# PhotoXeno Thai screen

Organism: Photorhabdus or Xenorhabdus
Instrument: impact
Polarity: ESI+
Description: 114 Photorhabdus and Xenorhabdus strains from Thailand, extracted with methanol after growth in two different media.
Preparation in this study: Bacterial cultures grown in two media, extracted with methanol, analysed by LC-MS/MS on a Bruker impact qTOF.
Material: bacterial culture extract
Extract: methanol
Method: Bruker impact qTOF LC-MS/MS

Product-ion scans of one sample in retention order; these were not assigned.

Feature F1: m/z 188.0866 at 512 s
major (above 40% of base peak): m/z 163.0867	164.1071
moderate (10-40%): m/z 150.0907	126.9682	97.9667	100.0734	128.0702	128.9637	128.9368	118.0633	176.1083	106.0640	116.9712	118.9408	164.0920	122.0949	100.9314	148.1124
minor (below 10%): m/z 156.9684	103.9522	99.9673	121.0767

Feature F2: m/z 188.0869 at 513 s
major (above 40% of base peak): m/z 163.0860	164.1069
moderate (10-40%): m/z 128.9618	150.0914	108.0795	128.0694	164.0893	97.9675	116.9695	118.9406	107.0590	118.9640	110.0590	176.1062	100.9322	100.9434	136.1109	117.9347	123.0903	146.0934	135.0896	151.1199

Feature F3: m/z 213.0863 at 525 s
major (above 40% of base peak): m/z 107.0479	165.0696	152.0616	135.0437
moderate (10-40%): m/z 103.0527	167.0857	177.0694	141.0685	128.0619	176.0615	115.0531	98.0584	166.0772	151.0528	194.0711	153.0630	154.0732	114.0902
minor (below 10%): m/z 129.0688	211.1445	136.0457	195.0800

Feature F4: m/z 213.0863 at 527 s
major (above 40% of base peak): m/z 107.0480	165.0698	152.0617
moderate (10-40%): m/z 135.0434	103.0529	167.0851	166.0757	176.0620	141.0697	177.0687	128.0608	153.0660	121.0270	115.0536
minor (below 10%): m/z 151.0540	129.0683	109.0271	194.0722	104.0602	108.0515	195.0790	105.0440

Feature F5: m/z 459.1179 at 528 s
major (above 40% of base peak): m/z 278.0492	282.1124	170.0608	250.0538	366.0802	273.0860	283.1208
moderate (10-40%): m/z 353.0795	252.0689	314.0828	279.0518	441.1157	251.0540	254.0259	217.0711	338.0841	319.2210	253.0729	358.1064	459.1235	106.0335	413.1323

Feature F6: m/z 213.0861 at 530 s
major (above 40% of base peak): m/z 107.0480	165.0698	152.0615	135.0436
moderate (10-40%): m/z 167.0854	103.0526	166.0763	115.0534	153.0654	151.0546	176.0617	98.0589	177.0688
minor (below 10%): m/z 109.0278	128.0605	104.0599	121.0282	108.0514	143.0858	129.0690	178.0760	136.0479

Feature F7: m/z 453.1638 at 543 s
major (above 40% of base peak): m/z 453.1672
moderate (10-40%): m/z 119.0845	100.1143	376.0945
minor (below 10%): m/z 317.1098	388.1889	185.1044	282.3012	159.0065	153.1012	283.2487	450.1291	293.2182	325.2026	152.0981	196.0402	323.2436	159.0251	253.0760	270.0885	105.0683	107.0857

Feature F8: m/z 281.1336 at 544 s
major (above 40% of base peak): m/z 220.0879	192.0935	191.0854	107.0845
moderate (10-40%): m/z 135.0802	203.0848	202.0773	221.0930	193.0968	204.0920	205.1017
minor (below 10%): m/z 190.0771	235.1108	105.0687	115.0522	119.0596	105.0313	108.0873	219.0813	128.0617	119.0850	192.0175

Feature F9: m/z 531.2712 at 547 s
major (above 40% of base peak): m/z 199.0501	119.0842	382.1445	358.1436	128.0690	316.0971	170.0827
moderate (10-40%): m/z 439.1520	437.1927	359.1512	383.1475	188.0936	122.0805	266.0906	173.0715	265.1218	110.0600	281.1194	463.1689	135.0784	333.1664	365.1035

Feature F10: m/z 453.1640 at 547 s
major (above 40% of base peak): m/z 453.1698
moderate (10-40%): m/z 195.0053	265.1170
minor (below 10%): m/z 113.0683	411.2408	450.1317	225.0533	380.1176	319.0987	172.9633	197.9737	215.1411	235.0217	148.0611	286.1498	116.9089	216.9574	242.9939	195.0605	409.3423	150.9519	158.9665

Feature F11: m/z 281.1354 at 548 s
major (above 40% of base peak): m/z 192.0930	220.0884	191.0854
moderate (10-40%): m/z 202.0775	203.0858	204.0906	221.0925	107.0846	193.0973
minor (below 10%): m/z 235.1120	205.1014	190.0782	135.0778	226.2555	231.0793	178.0785	130.0853

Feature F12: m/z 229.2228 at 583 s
major (above 40% of base peak): m/z 172.2056
moderate (10-40%): m/z 173.2086	181.0952	139.9910	118.9403
minor (below 10%): m/z 161.0638	115.0545	116.9711	156.8902	126.9678	192.0934	202.0818	103.0051	119.0142	105.0439	147.9625	183.0698	125.0695	129.9676	150.9489	153.0656	164.9479

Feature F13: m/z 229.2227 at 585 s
major (above 40% of base peak): m/z 172.2066
moderate (10-40%): m/z 173.2085
minor (below 10%): m/z 126.9669	125.0685	181.0974	97.9671	118.9409	113.9639	161.0620

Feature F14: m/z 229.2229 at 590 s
major (above 40% of base peak): m/z 172.2057
moderate (10-40%): m/z 173.2092
minor (below 10%): m/z 125.0701	103.0861	181.0948

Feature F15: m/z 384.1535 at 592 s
major (above 40% of base peak): m/z 341.1050	342.1116
moderate (10-40%): m/z 368.1279	238.0506	384.1546	283.1190	343.1162	236.0696	296.1096	264.0647	314.1168	325.1060	136.9743	324.1068
minor (below 10%): m/z 252.0651	181.0662	265.0664	209.0599	278.0997	283.0760	114.0916	339.0900

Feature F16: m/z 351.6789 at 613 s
major (above 40% of base peak): m/z 321.6792	312.6767	330.6862
moderate (10-40%): m/z 303.6691	322.1805	331.1876	256.1289	321.7041	265.1436	313.1790	233.1128	184.0888	270.1243	284.1384	120.0792	187.0841	217.1063	154.9853	275.1334	304.1764
minor (below 10%): m/z 238.1206	272.1443

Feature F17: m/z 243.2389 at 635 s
major (above 40% of base peak): m/z 243.2429
moderate (10-40%): m/z 186.2200	120.0795	98.0596	187.2243	105.0677	164.9922
minor (below 10%): m/z 162.9724	116.9657	199.9836	143.9694	154.0692	124.9875	112.0280	220.0826	172.1099	126.0557	129.0408	153.0645	100.9356	109.0976	118.0643

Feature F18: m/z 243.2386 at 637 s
major (above 40% of base peak): m/z 186.2213
moderate (10-40%): m/z 120.0795	154.0727	187.2240	98.0587
minor (below 10%): m/z 105.0699	103.0509	157.9762	224.1861	148.9624	175.0338	153.9394	105.0554	128.0623	181.9947	153.0291	168.0588	114.1316	196.1092	142.0387	228.1604

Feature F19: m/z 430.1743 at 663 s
major (above 40% of base peak): m/z 430.1746	415.1531
moderate (10-40%): m/z 133.0849	150.9497	149.0227	117.0662	375.1613	158.9636	239.0674	194.1169	286.7050	187.9799	355.0950	373.1082	175.0300	389.1336	413.1400	277.0474	360.1349	131.0031	388.1231	120.0761

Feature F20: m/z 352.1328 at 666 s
major (above 40% of base peak): m/z 352.1364
moderate (10-40%): m/z 322.0890
minor (below 10%): m/z 337.1142	310.0899	227.0883	268.0425	323.0954	320.1254	213.0361	336.1046	294.0569	240.0620	309.0811	136.9750	255.0845	338.1190	239.0058	348.1569	239.0470	234.9078	116.9726	269.0462

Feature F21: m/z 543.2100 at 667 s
major (above 40% of base peak): m/z 543.2134	175.0344
moderate (10-40%): m/z 541.2478	197.0791	298.2796	158.9633	198.9779	338.0487	129.0997	133.0935	134.9995	357.1400	168.1031	307.1566	360.1879	525.1719	258.2619	232.0650	336.0284	458.1409	375.0890	376.7931

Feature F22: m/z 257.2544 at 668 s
major (above 40% of base peak): m/z 257.2581	200.2370
minor (below 10%): m/z 167.0735	101.9480	201.2371	120.9971

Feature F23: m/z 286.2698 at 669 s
major (above 40% of base peak): m/z 180.0808
moderate (10-40%): m/z 181.0862	95.0837
minor (below 10%): m/z 269.2475	196.0755	269.2725	192.0882	268.2664	97.0993

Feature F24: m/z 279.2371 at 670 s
major (above 40% of base peak): m/z 192.0929	220.0886	191.0862
moderate (10-40%): m/z 203.0858	219.0818	202.0794	193.0968	204.0908
minor (below 10%): m/z 155.0655	221.0952	105.0680	95.0843	235.1119	115.0526	178.0772	205.0986	279.2404	236.1134	105.0334	138.9153	144.0545	277.1392

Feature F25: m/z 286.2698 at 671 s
major (above 40% of base peak): m/z 180.0811
moderate (10-40%): m/z 95.0841	181.0869	268.2637	109.1006	269.2508
minor (below 10%): m/z 182.0926	123.1166	195.0901	96.0874	211.1439	153.9789	270.2689

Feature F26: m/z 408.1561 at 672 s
major (above 40% of base peak): m/z 405.1603	408.1599	288.0656
moderate (10-40%): m/z 366.1098	365.1046	406.1607	364.0983	322.1219	380.1652	330.1139	389.1285	367.1134
minor (below 10%): m/z 120.0435	291.1002	331.1177	289.0673	374.1405	365.1398	302.0840	338.1211	288.1005	154.9418

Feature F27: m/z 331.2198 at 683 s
major (above 40% of base peak): m/z 331.2216
moderate (10-40%): m/z 147.1155	142.1580	154.9450	95.0843	105.0683	119.0884	225.9895	253.0836	162.9504	143.0806	184.1680	234.1326	240.1207	262.0648	116.9683	201.8911	202.8519	152.9523	327.2299	137.9216	130.0844

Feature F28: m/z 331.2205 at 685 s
major (above 40% of base peak): m/z 154.9461	175.0335	239.1033	213.9558	221.0719	140.1465	327.3821	218.0823	183.0442	134.9529	130.0857	162.9474	243.0407
moderate (10-40%): m/z 173.0401	216.2127	297.1339	101.9194	198.8810	178.0765	217.0196	129.1043	199.1447

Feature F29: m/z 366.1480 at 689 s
major (above 40% of base peak): m/z 366.1527
moderate (10-40%): m/z 323.0974	308.0734
minor (below 10%): m/z 324.1011	309.0782	255.0833	336.1039	227.0872	337.1099	268.0445	213.0373	310.0887	351.1277	239.0557	267.0487	294.0610	211.0583	212.0672	350.1242	179.0858	241.0317	240.0587

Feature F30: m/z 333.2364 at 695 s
major (above 40% of base peak): m/z 333.2395
moderate (10-40%): m/z 154.9458	130.0835	331.2108	162.9480	96.9809	175.0319	106.9223	124.0842	147.1112	154.9759	253.1464	160.9812	110.0715	185.1652	252.8756	295.1647	291.0317	312.2295	152.9544	156.9393	158.9445

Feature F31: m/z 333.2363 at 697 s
major (above 40% of base peak): m/z 333.2401
moderate (10-40%): m/z 154.9466	152.9488	156.9407	101.9482	185.1632
minor (below 10%): m/z 252.8836	175.0358	151.1249	97.0985	262.1615	118.8715	331.2090	185.1335	119.0842	158.0041	141.0703	120.0770	240.0997	242.0035	261.1274	262.2031

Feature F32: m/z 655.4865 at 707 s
major (above 40% of base peak): m/z 333.2401	345.2401
moderate (10-40%): m/z 334.2435	346.2428

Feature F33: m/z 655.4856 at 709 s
major (above 40% of base peak): m/z 333.2401	345.2400
moderate (10-40%): m/z 334.2435	346.2444
minor (below 10%): m/z 363.2514

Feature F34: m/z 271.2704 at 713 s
major (above 40% of base peak): m/z 214.2533	180.0800	167.0724
moderate (10-40%): m/z 106.0630	181.0839	184.0747	215.2565	193.1315	126.9681	158.1545	167.0943	170.9181	200.9944	116.9641	195.0698	240.1414	135.0301	139.0360	144.0043	130.9979	140.9924	153.9605

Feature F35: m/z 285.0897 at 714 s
major (above 40% of base peak): m/z 180.0806	243.0486	192.0925	220.0888	191.0858
moderate (10-40%): m/z 210.0664	203.0866	204.0945	221.0912	225.0373	149.1310	193.0950	206.1021	181.0894	195.0900	165.0698	197.0431	173.0399	135.1135	153.0647	97.0996	186.0070

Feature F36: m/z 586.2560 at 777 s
major (above 40% of base peak): m/z 586.2585	475.2129
moderate (10-40%): m/z 474.2060	458.2096	476.2177
minor (below 10%): m/z 388.1698	459.2139	446.2105	314.2144	389.1726	443.1868	447.2187	477.2148	542.2703

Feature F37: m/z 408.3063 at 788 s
major (above 40% of base peak): m/z 250.1777
moderate (10-40%): m/z 221.1752	178.1207	266.1741	206.1520	164.1050	136.0729	122.0570	150.0879	251.1810	108.0411	192.1346
minor (below 10%): m/z 179.1241	137.0805	248.1615	151.0923	220.1667	175.0337	95.0329	222.1817	123.0647	165.1122

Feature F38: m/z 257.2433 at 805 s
major (above 40% of base peak): m/z 167.0733
moderate (10-40%): m/z 103.0739	166.0658	168.0762	95.0852	111.0789
minor (below 10%): m/z 97.0625	254.1907	159.1376	103.0539	129.0820	183.0928	240.1326	148.0835	176.0834	101.0586	146.0964	155.0602	128.0740	123.1162	137.9641	187.0761

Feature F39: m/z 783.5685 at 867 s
major (above 40% of base peak): m/z 393.2972	413.2659
moderate (10-40%): m/z 394.3005	414.2695
minor (below 10%): m/z 301.1412

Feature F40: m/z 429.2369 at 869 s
major (above 40% of base peak): m/z 158.9641	226.9516
moderate (10-40%): m/z 164.9852	427.2477	179.0005	247.0660	189.0159	427.2899	175.0320	184.8840	393.3012
minor (below 10%): m/z 180.9798	180.0009	427.4052	427.2064	194.9944	301.1434	182.8936	183.0001	228.9559	165.9831	427.3368

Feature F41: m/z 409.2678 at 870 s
major (above 40% of base peak): m/z 301.1418	189.0161
moderate (10-40%): m/z 135.0015	171.0044	184.8860	406.3431
minor (below 10%): m/z 302.1491	175.0346	301.1817	405.3359	184.9148	158.9625	207.0982	240.1819	195.1267	203.0604	406.2548	153.1215	121.0993	107.9652	185.8873	291.8950
